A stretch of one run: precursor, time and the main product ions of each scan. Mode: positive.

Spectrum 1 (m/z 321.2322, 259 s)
139.1157 (8), 149.1356 (9), 164.0777 (18), 165.1613 (7), 189.1736 (8), 205.0865 (12), 207.1596 (7), 219.0988 (37), 242.2835 (7), 303.2277 (23), 305.2447 (8), 318.2194 (8), 319.1878 (64), 319.2231 (100)

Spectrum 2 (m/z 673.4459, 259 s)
159.0400 (4), 191.0650 (4), 245.1111 (9), 246.1122 (4), 257.1127 (19), 258.1142 (4), 337.2321 (9), 341.2078 (10), 343.2217 (3), 357.2026 (4), 359.2165 (100), 360.2196 (27), 361.2316 (18), 362.2379 (4)

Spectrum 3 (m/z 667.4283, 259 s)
235.1292 (38), 236.1345 (23), 239.0962 (63), 257.1059 (81), 258.1100 (26), 275.1161 (100), 276.1165 (29), 319.2203 (27), 335.1900 (76), 337.1705 (23), 353.1982 (91), 354.2024 (29), 367.2457 (60), 371.2088 (61)

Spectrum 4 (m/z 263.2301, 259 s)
95.0839 (35), 105.0710 (27), 119.0839 (47), 133.0984 (35), 161.1294 (19), 165.1609 (22), 200.0738 (22), 219.2129 (30), 229.1989 (19), 245.2266 (100), 246.2246 (26), 261.1268 (46), 261.1609 (19), 261.2220 (22)

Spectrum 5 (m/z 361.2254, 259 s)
110.9807 (33), 138.0590 (28), 165.1326 (34), 177.0737 (30), 216.1064 (38), 233.1105 (26), 245.1107 (37), 247.1738 (29), 257.1126 (65), 258.1196 (42), 285.0986 (26), 341.2051 (60), 342.2054 (51), 359.2185 (100)

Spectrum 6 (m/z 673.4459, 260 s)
121.1026 (5), 216.1095 (9), 245.1142 (15), 257.1118 (26), 258.1172 (6), 299.1232 (6), 337.2373 (12), 341.2056 (7), 343.2286 (7), 359.2167 (100), 360.2205 (32), 361.2310 (18), 488.3391 (5), 670.4836 (5)

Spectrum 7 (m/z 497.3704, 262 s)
95.0885 (11), 97.0608 (10), 109.1204 (11), 147.1168 (11), 173.1285 (10), 179.1431 (11), 231.1803 (14), 233.1940 (11), 279.2319 (100), 280.2299 (12), 297.2440 (32), 379.3149 (14), 459.3885 (13), 477.3924 (23)

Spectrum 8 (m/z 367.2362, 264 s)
149.0933 (8), 177.1236 (4), 207.0978 (10), 235.1311 (100), 236.1351 (7), 241.1412 (5), 319.2246 (23), 320.2260 (7), 321.2379 (3), 337.2313 (4)

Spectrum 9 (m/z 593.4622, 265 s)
110.0354 (27), 149.0277 (37), 177.1104 (32), 183.1361 (30), 193.0495 (52), 199.1254 (29), 279.2315 (100), 281.1051 (29), 297.2395 (27), 309.2020 (29), 372.1730 (29), 479.3747 (36), 591.3521 (32), 591.4035 (58)

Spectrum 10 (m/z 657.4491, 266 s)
236.1317 (15), 237.1321 (12), 319.2297 (13), 337.2368 (33), 338.2391 (27), 339.2411 (31), 341.2071 (100), 343.1872 (33), 343.2216 (43), 344.2263 (13), 359.2183 (36), 360.2240 (15), 361.2352 (34), 362.3045 (15)

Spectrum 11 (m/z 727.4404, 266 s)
121.1009 (52), 192.1370 (50), 257.1010 (86), 294.8949 (52), 337.2307 (71), 359.2231 (76), 389.2302 (60), 403.1471 (53), 412.2496 (51), 412.2900 (93), 413.2258 (61), 434.3277 (52), 459.2455 (100), 725.4116 (74)

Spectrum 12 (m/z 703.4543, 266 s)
183.1395 (14), 229.0814 (35), 257.1118 (24), 319.2247 (14), 341.2072 (19), 343.2235 (14), 359.2191 (100), 360.2243 (18), 361.2331 (17), 362.3043 (19), 389.1879 (15), 389.2287 (36), 389.2622 (27), 390.2654 (26)

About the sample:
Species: Cyanobacteria
Acquired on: maXis
Preparation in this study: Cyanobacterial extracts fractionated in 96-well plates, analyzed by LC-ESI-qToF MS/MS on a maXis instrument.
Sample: method: LC-ESI-qToF MS/MS, maXis
Study: Cyanobacteria
